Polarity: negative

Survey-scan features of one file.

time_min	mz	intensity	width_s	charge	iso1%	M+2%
17.09	136.887	8.6e0	15	-	-	-
17.11	397.218	2.5e1	9	-	-	-
17.11	806.180	1.2e1	8	-	-	-
17.11	318.977	7.1e0	10	-	-	-
17.12	180.989	1.6e1	10	-	-	-
17.12	309.161	1.1e1	17	-	-	-
17.14	162.890	2.1e1	10	-	-	-
17.14	218.815	1.3e1	13	-	-	-
17.16	645.522	1.8e1	7	-	-	-
17.16	258.976	1.8e1	8	-	-	-
17.16	425.095	1.5e1	9	-	-	-
17.16	146.893	1.2e1	12	-	-	-
17.16	271.220	4.1e0	5	-	-	-
17.18	265.139	1.6e1	14	-	-	-
17.18	116.183	1.5e1	17	-	-	-
17.18	102.927	1.2e1	18	-	-	-
17.18	270.772	8.1e0	7	-	-	-
17.19	144.881	2.0e1	7	-	-	-
17.19	176.839	1.7e1	16	-	-	-
17.19	202.850	7.3e0	13	-	-	-
17.19	518.108	6.1e0	9	-	-	-
17.21	469.264	1.3e1	9	-	-	-
17.21	118.918	1.2e1	8	-	-	-
17.21	594.137	6.5e0	6	-	-	-
17.23	197.848	6.1e0	8	-	-	-
17.24	681.508	2.8e1	19	1	49	-
17.24	198.856	1.2e1	14	-	-	-
17.26	169.980	2.2e1	31	-	-	-
17.26	113.989	9.1e0	16	-	-	-
17.28	219.976	3.1e1	49	-	-	-
17.28	709.534	1.7e1	5	-	-	-
17.28	486.275	1.6e1	11	-	-	-
17.28	116.533	6.1e0	9	-	-	-
17.28	694.626	4.1e0	8	-	-	-
17.29	811.155	1.6e1	9	1	50	-
17.29	928.186	8.1e0	8	-	-	-
17.31	806.605	2.6e1	6	-	-	-
17.31	201.852	2.0e1	10	-	-	-
17.31	116.088	7.1e0	13	-	-	-
17.33	927.207	2.0e1	18	-	-	-
17.33	1002.239	1.6e1	8	-	-	-
17.33	167.869	1.5e1	9	-	-	-
17.33	130.989	1.4e1	37	-	-	-
17.33	486.270	1.2e1	8	-	-	-
17.33	179.006	1.0e1	10	-	-	-
17.33	102.930	1.0e1	11	-	-	-
17.35	1001.258	1.8e1	6	-	-	-
17.35	645.517	1.6e1	6	-	-	-
17.35	735.135	1.4e1	10	-	-	-
17.36	790.201	1.8e1	17	-	-	-
17.36	518.961	8.1e0	7	-	-	-
17.36	646.509	7.1e0	10	-	-	-
17.38	161.884	1.5e1	8	-	-	-
17.38	158.879	1.1e1	8	-	-	-
17.38	171.867	7.1e0	9	-	-	-
17.38	478.980	7.1e0	15	-	-	-
17.38	793.605	6.1e0	10	-	-	-
17.40	667.489	2.6e1	9	-	-	-
17.40	806.623	2.5e1	6	-	-	-
17.40	180.832	1.9e1	22	-	-	-
17.40	805.191	1.7e1	9	-	-	-
17.40	160.888	1.4e1	4	-	-	-
17.41	667.500	2.5e1	13	-	-	-
17.41	692.515	2.5e1	20	-	-	-
17.41	142.877	1.9e1	9	-	-	-
17.41	140.894	6.1e0	20	-	-	-
17.43	714.158	3.8e1	40	-	-	-
17.43	805.595	3.4e1	18	-	-	-
17.43	118.922	1.6e1	26	-	-	-
17.43	709.524	9.7e0	8	-	-	-
17.43	114.926	8.3e0	10	-	-	-
17.45	132.917	1.2e1	12	-	-	-
17.46	176.837	1.6e1	10	-	-	-
17.46	159.888	1.6e1	5	-	-	-
17.46	325.181	1.3e1	6	-	-	-
17.46	903.194	6.1e0	6	-	-	-
17.46	757.157	5.1e0	5	-	-	-
17.48	645.525	1.5e1	9	-	-	-
17.48	168.987	1.2e1	10	-	-	-
17.48	184.860	8.1e0	8	-	-	-
17.50	692.523	2.6e1	19	-	-	-
17.50	637.121	2.4e1	8	-	-	-
17.50	653.468	1.1e1	9	-	-	-
17.50	320.701	1.0e1	11	-	-	-
17.52	161.890	1.5e1	12	-	-	-
17.52	877.626	1.2e1	4	-	-	-
17.52	144.920	1.1e1	16	-	-	-
17.52	811.152	8.6e0	8	-	-	-
17.53	278.978	3.7e1	35	-	-	-
17.53	134.890	2.9e1	12	-	-	-
17.53	176.842	2.1e1	8	-	-	-
17.53	425.089	2.1e1	18	-	-	-
17.53	723.554	1.5e1	14	-	-	-
17.53	126.900	1.4e1	43	-	-	-
17.53	309.165	1.3e1	11	-	-	-
17.53	156.890	1.1e1	24	-	-	-
17.53	114.932	9.6e0	10	-	-	-
17.55	178.839	2.9e1	11	-	-	-
17.55	161.880	1.1e1	9	-	-	-
17.55	408.975	6.1e0	5	-	-	-
17.55	318.978	6.1e0	10	-	-	-
17.57	791.202	1.3e1	11	-	-	-
17.57	928.215	9.1e0	5	-	-	-
17.58	169.983	2.3e1	18	-	-	-
17.58	179.011	9.0e0	14	-	-	-
17.60	441.245	2.4e1	20	-	-	-
17.60	368.960	1.8e1	13	-	-	-
17.62	176.838	1.8e1	4	-	-	-
17.62	168.984	1.1e1	9	-	-	-
17.63	146.959	1.3e1	9	-	-	-
17.63	465.288	6.1e0	9	-	-	-
17.65	144.918	3.0e1	11	-	-	-
17.65	806.603	2.4e1	14	-	-	-
17.65	695.522	1.9e1	8	-	-	-
17.65	501.112	1.0e1	8	-	-	-
17.69	724.850	3.7e1	7	-	-	-
17.69	401.912	2.1e1	8	-	-	-
17.69	996.798	1.8e1	5	-	-	-
17.70	258.975	2.0e1	10	-	-	-
17.70	763.551	1.9e1	14	-	-	-
17.70	1016.165	1.0e1	9	-	-	-
17.72	129.970	3.7e1	7	-	-	-
17.74	157.005	3.1e1	10	-	-	-
17.74	646.841	2.3e1	5	-	-	-
17.74	877.656	1.8e1	8	-	-	-
17.74	114.931	1.6e1	12	-	-	-
17.74	142.876	1.4e1	9	-	-	-
17.75	468.886	3.9e1	4	-	-	-
17.75	789.194	2.5e1	16	-	-	-
17.75	368.969	2.1e1	5	-	-	-
17.77	261.802	1.5e1	8	-	-	-
17.86	217.858	3.2e1	8	-	-	-
17.89	103.917	2.9e1	11	-	-	-
17.91	785.455	2.9e1	8	-	-	-
17.94	336.851	3.5e1	6	-	-	-
17.94	414.736	2.6e1	6	-	-	-
17.96	220.822	3.1e1	13	-	-	-
17.96	259.820	2.9e1	14	-	-	-
17.96	214.818	2.6e1	12	-	-	-
17.98	215.817	3.7e1	9	-	-	-
17.99	166.887	2.9e1	13	-	-	-
18.01	884.305	2.8e1	7	-	-	-
18.01	543.577	2.7e1	11	-	-	-
18.03	140.894	3.8e1	32	-	-	-
18.03	693.475	3.6e1	9	-	-	-
18.03	540.592	3.5e1	8	-	-	-
18.03	192.884	3.1e1	10	-	-	-
18.03	148.897	3.1e1	23	-	-	-
18.03	247.803	3.1e1	9	-	-	-
18.03	813.415	3.0e1	11	-	-	-
18.04	184.883	3.6e1	20	-	-	-
18.04	145.892	3.3e1	18	-	-	-
18.04	603.567	3.3e1	9	-	-	-
18.04	245.805	3.1e1	10	-	-	-
18.04	354.708	2.9e1	13	-	-	-
18.04	371.705	2.8e1	8	-	-	-
18.06	436.653	3.9e1	14	-	-	-
18.06	356.705	3.8e1	27	-	-	-
18.06	240.857	3.2e1	5	-	-	-
18.06	458.651	2.6e1	10	-	-	-
18.08	312.778	3.2e1	11	-	-	-
18.08	501.594	2.9e1	8	-	-	-
18.09	766.415	3.7e1	9	-	-	-
18.09	547.582	3.7e1	5	-	-	-
18.09	734.443	3.7e1	10	-	-	-
18.09	581.553	3.6e1	17	-	-	-
18.11	582.561	3.5e1	10	-	-	-
18.13	502.594	3.9e1	9	-	-	-
18.15	455.667	3.7e1	5	-	-	-
18.15	392.810	3.6e1	9	-	-	-
18.15	624.536	3.5e1	15	-	-	-
18.15	482.669	2.8e1	7	-	-	-
18.16	813.393	3.3e1	7	-	-	-
18.16	137.004	3.2e1	35	-	-	-
18.16	476.660	2.7e1	4	-	-	-
18.16	378.697	2.5e1	7	-	-	-
18.18	430.652	2.8e1	24	-	-	-
18.18	217.820	2.8e1	9	-	-	-
18.18	622.528	2.6e1	6	-	-	-
18.20	556.615	3.5e1	9	-	-	-
18.20	367.706	3.1e1	9	-	-	-
18.20	368.716	3.1e1	6	-	-	-
18.20	707.478	2.9e1	9	-	-	-
18.21	585.560	2.8e1	11	-	-	-
18.23	247.932	2.6e1	13	-	-	-
18.23	692.476	2.3e1	8	-	-	-
18.23	190.921	2.0e1	18	-	-	-
18.25	365.715	3.8e1	7	-	-	-
18.25	578.550	3.1e1	8	-	-	-
18.25	554.598	3.0e1	10	-	-	-
18.25	634.527	2.9e1	7	-	-	-
18.25	398.690	2.4e1	12	-	-	-
18.26	748.496	3.2e1	13	-	-	-
18.26	102.942	3.1e1	9	-	-	-
18.28	309.771	3.6e1	9	-	-	-
18.28	782.482	2.5e1	8	-	-	-
18.28	142.890	2.3e1	17	-	-	-
18.30	507.600	3.6e1	16	-	-	-
18.30	506.596	3.4e1	9	-	-	-
18.30	663.490	3.2e1	6	-	-	-
